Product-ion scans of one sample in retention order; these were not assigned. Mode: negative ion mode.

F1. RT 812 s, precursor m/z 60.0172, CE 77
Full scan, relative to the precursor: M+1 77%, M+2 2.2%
60.0173: 100

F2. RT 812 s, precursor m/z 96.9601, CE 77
47.0307: 1, 76.9703: 1, 78.9592: 24, 79.9575: 24, 96.9602: 100

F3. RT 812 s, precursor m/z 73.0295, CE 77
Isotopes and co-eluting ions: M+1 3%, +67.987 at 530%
45.3727: 5, 73.0296: 100

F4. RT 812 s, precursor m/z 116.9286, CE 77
42.0468: 2, 73.0295: 17, 99.9260: 32, 116.9287: 100

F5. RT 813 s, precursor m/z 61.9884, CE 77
45.9935: 7, 61.9884: 100

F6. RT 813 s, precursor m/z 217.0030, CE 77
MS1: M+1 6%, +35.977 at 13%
59.0139: 100, 96.9603: 30, 174.9931: 23, 217.0034: 5

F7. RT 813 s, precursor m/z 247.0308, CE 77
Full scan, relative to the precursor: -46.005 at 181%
64.9526: 48, 77.0110: 92, 124.0200: 100, 139.9237: 34, 200.9457: 42

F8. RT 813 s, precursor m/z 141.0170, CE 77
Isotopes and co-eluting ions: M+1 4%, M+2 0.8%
59.0139: 100

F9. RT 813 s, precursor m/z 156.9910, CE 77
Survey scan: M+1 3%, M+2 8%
44.7738: 9, 59.0139: 100, 87.6450: 9, 87.8282: 9, 92.0607: 9, 110.4801: 10, 153.3981: 9

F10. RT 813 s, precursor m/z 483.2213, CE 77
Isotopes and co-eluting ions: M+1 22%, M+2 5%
88.0403: 100, 154.0995: 75, 446.6830: 64, 483.2182: 66

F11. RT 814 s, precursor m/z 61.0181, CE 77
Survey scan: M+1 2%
61.0182: 100

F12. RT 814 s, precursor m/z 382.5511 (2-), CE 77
134.0471: 100, 148.3130: 56, 272.6292: 69, 302.4495: 59, 348.6051: 53, 459.4960: 55, 730.9232: 67

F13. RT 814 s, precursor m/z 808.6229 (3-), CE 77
167.6902: 71, 214.0708: 76, 257.7180: 71, 295.5928: 80, 586.1208: 72, 1662.5492: 100

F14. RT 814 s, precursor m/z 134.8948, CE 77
49.1006: 2, 88.4481: 2, 99.9258: 13, 134.8948: 100

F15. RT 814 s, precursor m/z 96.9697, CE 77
74.0071: 4, 78.9592: 100, 79.9574: 60, 96.9693: 30

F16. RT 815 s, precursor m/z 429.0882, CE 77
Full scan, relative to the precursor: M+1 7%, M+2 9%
105.9974: 30, 114.1175: 25, 128.0357: 100, 138.1525: 25, 143.0466: 61

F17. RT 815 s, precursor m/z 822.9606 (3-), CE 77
267.7185: 85, 462.6774: 100

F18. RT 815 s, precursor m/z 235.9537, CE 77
59.0139: 100, 80.9693: 43, 128.1488: 44, 230.8933: 45

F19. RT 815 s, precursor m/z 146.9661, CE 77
61.9885: 100, 78.0589: 7, 101.0249: 7, 129.0198: 8

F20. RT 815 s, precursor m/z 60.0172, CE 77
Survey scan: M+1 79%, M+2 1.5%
59.0140: 1, 60.0173: 100

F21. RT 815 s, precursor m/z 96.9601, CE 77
76.9700: 2, 78.9592: 44, 79.9575: 26, 96.9603: 100

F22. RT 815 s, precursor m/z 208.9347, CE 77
76.1410: 96, 157.9810: 93, 180.8944: 92, 199.3879: 100

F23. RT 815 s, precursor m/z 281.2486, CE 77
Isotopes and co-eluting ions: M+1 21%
175.3224: 11, 281.2485: 100

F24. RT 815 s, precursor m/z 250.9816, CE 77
55.6192: 92, 61.4546: 91, 85.4535: 99, 87.8035: 100, 129.5062: 96, 169.3708: 97, 184.7544: 87

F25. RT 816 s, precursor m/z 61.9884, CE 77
45.9935: 7, 61.9884: 100

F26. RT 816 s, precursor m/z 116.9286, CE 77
56.9388: 2, 58.0656: 2, 73.0298: 12, 76.9479: 2, 95.9386: 2, 99.9259: 34, 116.9287: 100

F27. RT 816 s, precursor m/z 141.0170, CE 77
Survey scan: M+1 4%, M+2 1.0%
59.0139: 100

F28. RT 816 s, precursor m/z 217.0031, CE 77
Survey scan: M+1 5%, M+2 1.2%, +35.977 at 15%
59.0139: 100, 96.9600: 6, 174.9924: 24, 217.0035: 7

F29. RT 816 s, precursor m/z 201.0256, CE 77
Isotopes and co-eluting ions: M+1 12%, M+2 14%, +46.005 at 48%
59.0139: 100, 59.8157: 5, 62.0668: 5, 89.1099: 5, 101.7321: 5

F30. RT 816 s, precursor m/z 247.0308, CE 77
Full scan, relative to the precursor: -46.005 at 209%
64.9527: 49, 77.0104: 36, 78.9595: 37, 96.9781: 37, 124.0197: 100

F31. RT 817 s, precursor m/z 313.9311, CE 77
50.6175: 17, 52.2465: 17, 61.9885: 100, 156.9993: 23

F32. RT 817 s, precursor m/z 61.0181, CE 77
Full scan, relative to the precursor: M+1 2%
60.9933: 1, 61.0181: 100

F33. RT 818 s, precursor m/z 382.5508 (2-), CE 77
94.5095: 55, 134.0467: 100, 291.5274: 48, 359.6642: 59, 368.5473: 54, 448.3953: 60

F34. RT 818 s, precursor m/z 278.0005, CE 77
56.3713: 53, 61.9884: 100, 223.3106: 48

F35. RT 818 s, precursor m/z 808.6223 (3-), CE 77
188.8952: 100, 312.4570: 85, 2285.7275: 95

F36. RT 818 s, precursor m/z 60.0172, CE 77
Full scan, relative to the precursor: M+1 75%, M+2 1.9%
60.0173: 100

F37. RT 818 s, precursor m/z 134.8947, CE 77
79.0533: 2, 99.9257: 13, 107.1208: 2, 134.8948: 100

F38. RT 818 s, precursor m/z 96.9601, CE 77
76.9700: 4, 78.9592: 72, 79.9575: 24, 96.9604: 100

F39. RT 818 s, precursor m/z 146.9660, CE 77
45.9935: 7, 60.9593: 3, 61.9884: 100, 129.0191: 4

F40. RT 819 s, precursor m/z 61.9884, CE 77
45.9935: 7, 61.9884: 100

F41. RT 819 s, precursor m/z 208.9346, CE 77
51.4864: 94, 76.1404: 90, 94.6398: 100, 119.9954: 89

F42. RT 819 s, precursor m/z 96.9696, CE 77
78.9592: 100, 79.9575: 33, 96.9697: 32

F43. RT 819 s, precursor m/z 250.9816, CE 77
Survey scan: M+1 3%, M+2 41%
71.0139: 82, 75.9127: 90, 104.0342: 88, 119.0272: 100

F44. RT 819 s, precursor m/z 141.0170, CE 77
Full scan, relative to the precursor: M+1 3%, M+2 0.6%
59.0139: 100

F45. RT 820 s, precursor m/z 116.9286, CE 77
55.0780: 2, 73.0296: 17, 99.9258: 41, 116.9286: 100

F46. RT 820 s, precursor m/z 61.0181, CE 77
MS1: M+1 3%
61.0181: 100

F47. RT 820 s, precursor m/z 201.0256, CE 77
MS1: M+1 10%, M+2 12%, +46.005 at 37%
59.0139: 100, 71.1153: 6, 115.8756: 5, 127.4467: 5, 138.8333: 5, 139.4018: 5

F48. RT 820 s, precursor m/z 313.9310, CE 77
61.9884: 100, 180.0157: 15, 201.8604: 15, 232.1834: 16

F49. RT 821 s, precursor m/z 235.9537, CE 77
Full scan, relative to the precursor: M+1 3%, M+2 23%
58.7056: 37, 59.0140: 100, 60.2132: 34, 61.9883: 41, 72.2383: 47, 72.4416: 34, 83.6505: 35, 109.4611: 32, 127.7200: 37, 159.5958: 36

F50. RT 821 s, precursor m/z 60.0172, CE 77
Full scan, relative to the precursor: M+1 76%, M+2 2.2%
60.0173: 100

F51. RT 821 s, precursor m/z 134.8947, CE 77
69.9200: 2, 99.9260: 15, 134.8949: 100

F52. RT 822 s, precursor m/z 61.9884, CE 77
45.9935: 6, 61.9885: 100

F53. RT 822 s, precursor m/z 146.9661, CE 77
52.8274: 3, 61.9884: 100, 78.1686: 3, 83.2698: 3, 83.6597: 3, 85.0295: 4, 102.5828: 3, 129.0197: 6, 136.3842: 4, 141.6718: 4

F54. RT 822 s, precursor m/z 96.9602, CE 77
62.9501: 3, 76.9700: 4, 78.9591: 100, 79.9575: 20, 96.9604: 92

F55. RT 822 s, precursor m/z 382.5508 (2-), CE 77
99.9392: 61, 134.0479: 100, 142.4213: 58, 342.1504: 58

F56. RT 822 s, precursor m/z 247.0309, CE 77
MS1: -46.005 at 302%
74.4805: 57, 77.0106: 100, 94.2619: 71, 107.4857: 75, 124.0198: 81

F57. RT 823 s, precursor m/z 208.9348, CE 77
66.8630: 98, 68.3206: 93, 92.3128: 98, 95.3392: 87, 104.5164: 93, 106.8535: 100

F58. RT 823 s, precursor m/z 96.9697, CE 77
78.9592: 100, 79.9574: 20, 94.9707: 4, 96.9698: 38

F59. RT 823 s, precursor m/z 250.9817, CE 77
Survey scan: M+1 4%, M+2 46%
91.1394: 82, 100.8237: 89, 102.2949: 79, 103.8982: 100, 140.7379: 84

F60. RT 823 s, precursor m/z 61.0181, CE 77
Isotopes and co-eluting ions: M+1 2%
61.0181: 100

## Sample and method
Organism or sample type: Escherichia coli
Instrument: Thermo Orbitrap Exploris 240
Strain: clinical isolate
Dose: 4x MIC
Material: bacterial cell pellet
Time: 4 h
Title: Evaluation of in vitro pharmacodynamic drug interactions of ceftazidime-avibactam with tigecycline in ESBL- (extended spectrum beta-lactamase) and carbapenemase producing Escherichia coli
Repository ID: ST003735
